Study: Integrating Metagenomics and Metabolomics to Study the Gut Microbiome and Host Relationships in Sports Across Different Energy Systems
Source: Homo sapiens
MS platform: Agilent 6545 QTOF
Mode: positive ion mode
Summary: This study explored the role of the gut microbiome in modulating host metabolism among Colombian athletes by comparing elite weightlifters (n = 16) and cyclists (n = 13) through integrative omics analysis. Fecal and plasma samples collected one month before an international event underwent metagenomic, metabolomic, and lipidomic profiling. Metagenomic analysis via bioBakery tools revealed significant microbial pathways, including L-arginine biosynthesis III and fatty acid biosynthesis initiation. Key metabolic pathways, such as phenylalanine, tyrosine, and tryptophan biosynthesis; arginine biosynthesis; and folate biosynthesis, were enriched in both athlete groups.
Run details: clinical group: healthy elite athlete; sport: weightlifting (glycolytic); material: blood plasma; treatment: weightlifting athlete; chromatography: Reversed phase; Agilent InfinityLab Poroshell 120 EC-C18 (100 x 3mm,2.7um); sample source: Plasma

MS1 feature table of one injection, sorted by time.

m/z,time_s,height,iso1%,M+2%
235.870,1138,3.8e3,-,-
471.794,1138,1.6e3,-,-
74.943,1138,1.2e3,-,-
408.787,1139,7.0e3,-,-
379.784,1139,1.4e3,-,-
97.970,1139,1.4e3,-,-
451.789,1140,3.1e3,19,-
316.796,1140,1.9e3,-,-
91.948,1141,1.5e3,-,-
454.786,1142,2.2e3,47,-
379.833,1142,1.9e3,-,-
180.886,1142,1.4e3,-,-
363.789,1143,7.5e3,-,-
525.713,1143,1.6e3,-,-
74.946,1143,1.2e3,-,-
99.958,1144,6.2e3,-,-
98.951,1144,1.6e3,-,-
90.958,1145,4.0e3,-,-
144.867,1145,2.0e3,-,-
205.860,1145,1.2e3,-,-
70.951,1145,1.2e3,-,-
362.792,1145,1.2e3,-,-
68.943,1145,1.1e3,-,-
361.794,1146,2.0e3,-,-
406.791,1146,1.8e3,-,-
409.789,1147,1.4e3,-,-
365.789,1149,1.2e3,-,-
128.951,1153,6.9e3,-,-
69.934,1155,2.3e3,-,-
90.974,1155,2.0e3,-,-
102.013,1155,1.3e3,-,-
88.982,1157,1.3e3,-,-
223.869,1157,1.2e3,-,-
83.940,1158,1.4e3,-,-
106.953,1159,1.2e3,-,-
90.957,1160,4.9e3,-,-
93.984,1160,2.6e3,-,-
364.791,1160,1.4e3,-,-
453.729,1160,1.2e3,-,-
510.723,1160,1.2e3,-,-
507.724,1161,1.6e3,-,-
87.924,1162,6.8e3,-,-
188.877,1162,2.1e3,-,-
87.944,1162,2.1e3,-,-
55.943,1162,1.5e3,-,-
87.935,1162,1.2e3,-,-
172.862,1163,7.6e3,-,-
177.864,1163,3.9e3,-,-
71.948,1163,3.6e3,-,-
112.956,1163,2.4e3,-,-
111.968,1163,1.8e3,-,-
319.795,1163,1.7e3,-,-
88.942,1164,3.5e3,-,-
107.950,1164,3.0e3,-,-
88.969,1164,1.3e3,-,-
91.955,1165,3.3e3,-,-
89.959,1165,1.4e3,-,-
296.808,1165,1.4e3,-,-
97.953,1166,8.0e3,-,-
251.810,1166,2.0e3,-,-
480.716,1166,1.9e3,-,-
244.867,1166,1.8e3,-,-
435.719,1166,1.4e3,-,-
108.914,1166,1.4e3,-,-
88.952,1167,6.8e3,-,-
179.880,1167,6.6e3,-,-
56.942,1167,4.5e3,-,-
86.937,1167,3.4e3,-,-
91.948,1167,2.9e3,-,-
480.766,1167,2.3e3,-,-
143.859,1167,2.2e3,-,-
74.953,1167,2.1e3,-,-
101.940,1167,1.7e3,-,-
113.984,1167,1.4e3,-,-
613.638,1167,1.2e3,-,-
218.867,1168,7.6e3,-,-
161.870,1168,4.6e3,-,-
509.719,1168,4.6e3,-,-
130.966,1168,3.2e3,-,-
334.836,1168,2.7e3,-,-
97.933,1168,2.5e3,-,-
57.935,1168,1.3e3,-,-
247.863,1168,1.2e3,-,-
208.883,1169,4.8e3,-,-
312.802,1169,2.1e3,-,-
103.940,1169,1.7e3,-,-
195.875,1169,1.7e3,-,-
70.958,1169,1.7e3,-,-
318.792,1170,7.6e3,-,-
118.943,1170,4.7e3,-,-
206.917,1170,4.4e3,-,-
162.878,1170,4.4e3,-,-
197.891,1170,2.0e3,-,-
82.938,1170,1.7e3,-,-
73.969,1170,1.7e3,-,-
81.963,1170,1.5e3,-,-
115.963,1170,1.4e3,-,-
73.938,1171,8.0e3,-,-
79.942,1171,3.3e3,-,-
365.791,1171,1.3e3,-,-
73.962,1172,2.8e3,-,-
96.938,1172,2.6e3,-,-
122.964,1172,1.9e3,-,-
180.887,1172,1.7e3,-,-
98.971,1172,1.2e3,-,-
99.967,1173,8.3e3,-,-
73.954,1173,3.7e3,-,-
177.884,1173,1.8e3,-,-
160.862,1173,1.7e3,-,-
109.944,1173,1.6e3,-,-
53.939,1173,1.5e3,-,-
236.877,1173,1.5e3,-,-
230.890,1173,1.5e3,-,-
141.959,1173,1.4e3,-,-
284.808,1173,1.2e3,-,-
170.867,1173,1.2e3,-,-
115.943,1174,4.1e3,-,-
196.883,1174,2.5e3,-,-
101.948,1174,1.6e3,-,-
496.711,1174,1.4e3,-,-
74.945,1175,1.3e3,-,-
320.792,1175,1.3e3,-,-
90.966,1176,4.7e3,-,-
81.947,1176,3.2e3,-,-
178.872,1176,3.0e3,-,-
97.964,1176,1.3e3,-,-
178.922,1177,2.3e3,-,-
131.974,1177,1.6e3,-,-
202.872,1179,1.7e3,-,-
70.950,1179,1.3e3,-,-
105.945,1185,1.8e3,-,-
117.957,1187,1.2e3,-,-
88.942,1188,2.3e3,-,-
118.954,1188,1.2e3,-,-
89.958,1188,1.2e3,-,-
99.976,1189,2.9e3,-,-
170.914,1193,1.8e3,-,-
99.958,1194,4.4e3,-,-
316.798,1195,1.2e3,-,-
102.947,1197,2.0e3,-,-
81.946,1201,1.2e3,-,-
76.943,1205,1.2e3,-,-
154.919,1214,1.2e3,-,-
100.948,1216,1.6e3,-,-
112.099,1218,1.2e3,-,-
80.940,1219,1.2e3,-,-
118.098,1224,1.3e3,-,-
72.946,1236,5.4e3,-,-
381.298,1245,1.2e3,-,-
67.935,1247,1.2e3,-,-
88.941,1251,1.2e3,-,-
83.930,1251,1.1e3,-,-
106.992,1257,3.7e3,-,-
100.945,1257,1.5e3,-,-
116.974,1261,1.4e3,-,-
318.793,1269,1.2e3,-,-
119.090,1270,1.4e3,-,-
74.953,1276,1.1e3,-,-
56.942,1287,2.0e3,-,-
130.966,1303,1.6e3,-,-
